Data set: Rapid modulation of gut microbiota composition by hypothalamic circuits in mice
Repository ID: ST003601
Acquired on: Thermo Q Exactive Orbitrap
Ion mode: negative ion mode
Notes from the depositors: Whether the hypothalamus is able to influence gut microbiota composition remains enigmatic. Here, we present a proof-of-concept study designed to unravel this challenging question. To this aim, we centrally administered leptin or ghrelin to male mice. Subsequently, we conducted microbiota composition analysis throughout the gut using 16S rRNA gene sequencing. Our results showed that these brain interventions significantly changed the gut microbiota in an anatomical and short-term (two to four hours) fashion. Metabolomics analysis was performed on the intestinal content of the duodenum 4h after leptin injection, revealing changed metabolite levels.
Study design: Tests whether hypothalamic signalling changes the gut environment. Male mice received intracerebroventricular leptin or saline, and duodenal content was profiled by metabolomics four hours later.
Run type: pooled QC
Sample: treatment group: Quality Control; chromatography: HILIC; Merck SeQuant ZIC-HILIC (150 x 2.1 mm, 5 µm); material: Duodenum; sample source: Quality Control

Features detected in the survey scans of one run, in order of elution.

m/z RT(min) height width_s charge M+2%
147.9713 27.65 3.2e4 45 - -
232.9250 27.65 3.1e4 26 - -
194.0829 27.65 2.7e4 42 - -
122.8955 27.70 3.1e5 263 - -
91.0209 27.70 5.1e4 77 - -
319.8272 27.70 3.8e4 32 - -
296.8915 27.70 2.5e4 26 - -
90.9805 27.76 2.8e5 26 - -
183.0049 27.76 8.0e4 35 - -
194.1041 27.76 6.4e4 369 - -
188.9338 27.76 5.1e4 64 - -
90.9853 27.76 4.2e4 64 - -
138.8613 27.76 3.0e4 48 - -
63.9925 27.81 8.8e4 42 - -
267.8475 27.81 6.7e4 58 - -
162.8774 27.81 2.5e4 35 - -
182.9827 27.86 3.2e5 23 - -
143.8662 27.86 3.1e5 215 - -
207.9191 27.86 2.7e5 298 - -
215.8811 27.86 2.3e5 228 - -
182.9968 27.86 2.2e5 90 - -
299.9308 27.86 4.7e4 93 - -
127.9405 27.86 4.2e4 29 - -
401.8987 27.92 1.2e5 122 - -
84.9912 27.92 1.2e5 160 - -
347.8609 27.92 9.7e4 103 - -
417.8729 27.92 7.8e4 58 - -
349.8579 27.92 6.2e4 106 - -
163.9299 27.92 6.1e4 119 - -
363.8348 27.92 5.5e4 90 - -
183.0567 27.92 4.8e4 71 - -
195.0518 27.92 4.4e4 160 - -
272.9120 27.92 3.9e4 35 - -
196.8935 27.92 2.2e4 29 - -
203.9373 27.97 7.6e4 160 - -
191.8633 27.97 4.6e4 74 - -
127.8713 27.97 3.9e4 103 - -
191.9294 27.97 3.8e4 32 - -
138.9080 27.97 3.1e4 13 - -
315.8333 28.02 2.1e5 87 - -
